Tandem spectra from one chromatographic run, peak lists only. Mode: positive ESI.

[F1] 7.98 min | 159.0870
HIGH (over 25%): 128.061 129.072
MID (5 to 25%): 91.055 91.065 105.067 105.075 106.080 115.052 115.058 116.060 117.055 119.081 119.094 125.048 127.057 130.064 130.075 143.087 144.057 144.087 144.095 145.091
LOW (up to 5%): 79.056 120.090 127.048 142.847 143.078 145.063

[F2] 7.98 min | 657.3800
HIGH (over 25%): 481.380 617.086 617.104 617.122 618.108
MID (5 to 25%): 133.085 147.087 189.045 263.093 280.128 311.236 320.182 411.019 432.133 435.101 451.074 479.195 481.361 482.369 502.271 507.257 547.337 550.190 559.063 567.752 607.247 630.299 653.380

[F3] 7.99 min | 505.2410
HIGH (over 25%): 131.088 337.129 362.172 408.073 423.274 447.219 476.258 489.215
MID (5 to 25%): 141.093 192.997 200.012 211.952 219.170 231.115 245.118 245.158 276.152 281.076 283.144 328.056 337.217 383.161 397.265 413.271 454.234 459.288 477.226 478.721

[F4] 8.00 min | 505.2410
HIGH (over 25%): 337.125 337.140 447.216 448.219
MID (5 to 25%): 95.056 99.066 112.113 133.066 177.130 211.094 227.013 227.073 235.134 264.203 265.146 303.200 332.202 338.123 339.150 346.217 371.266 373.793 394.208 441.281 447.718 454.740 467.180 471.154

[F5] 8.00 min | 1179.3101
HIGH (over 25%): 601.127 601.152
MID (5 to 25%): 602.134 602.150 1118.566
LOW (up to 5%): 1100.661 1148.205

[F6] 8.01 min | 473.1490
HIGH (over 25%): 111.038 141.027 187.144 219.140 220.151 241.190 275.159 283.136 288.171 312.134 314.170 317.197 344.192 348.096 351.099 375.200 394.091 413.148 414.177 433.256 437.266 456.244
MID (5 to 25%): 171.029 227.068 229.117 318.125 337.682 391.165

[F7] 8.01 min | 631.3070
HIGH (over 25%): 97.024 264.107 289.231 296.127 301.076 364.113 367.204 381.106 387.365 405.115 427.221 465.158 485.132 506.094 530.641 532.397 533.349 533.379 544.269 548.319 549.129 585.377 595.344 601.313 609.330 619.213 622.308 622.803

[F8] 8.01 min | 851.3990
HIGH (over 25%): 437.195
MID (5 to 25%): 438.193 438.232 523.282 655.259
LOW (up to 5%): 438.213

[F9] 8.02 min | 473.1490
HIGH (over 25%): 149.023 158.061 169.050 195.034 207.070 213.056 230.140 237.112 258.150 265.154 271.182 295.097 328.196 329.134 342.096 351.156 351.185 352.141 355.258 372.326 373.206 377.292 387.180 395.218 405.730 414.155 417.268 427.683

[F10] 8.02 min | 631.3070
HIGH (over 25%): 133.094 171.108 184.106 233.078 258.143 296.727 302.206 305.250 315.959 319.125 336.169 357.118 429.289 433.160 435.163 451.691 464.168 483.246 493.960 545.133 563.383 572.291 572.360 592.260 595.339 602.314 602.640 609.338

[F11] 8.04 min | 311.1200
HIGH (over 25%): 159.117 177.125 177.136 205.122
MID (5 to 25%): 107.087 119.085 121.066 121.099 123.082 131.088 135.081 135.115 145.099 147.126 149.134 161.140 187.058 187.087 187.109 206.122 206.141 233.129 251.184 279.137
LOW (up to 5%): 161.098 177.100 178.140 182.082

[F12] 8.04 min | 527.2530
HIGH (over 25%): 88.045 89.062 112.108 129.020 133.085 138.118 143.050 144.110 159.138 177.136 209.190 245.137 254.091 317.191 345.175 384.138 384.199 384.321 445.104 463.331 465.102 465.314 467.171 469.739 474.104 487.228 490.323 492.183

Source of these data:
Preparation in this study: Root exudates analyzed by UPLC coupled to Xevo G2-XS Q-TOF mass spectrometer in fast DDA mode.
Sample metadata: run type: pooled QC
Title: CoverCrop RootExudates LCMS/MS DDA
Repository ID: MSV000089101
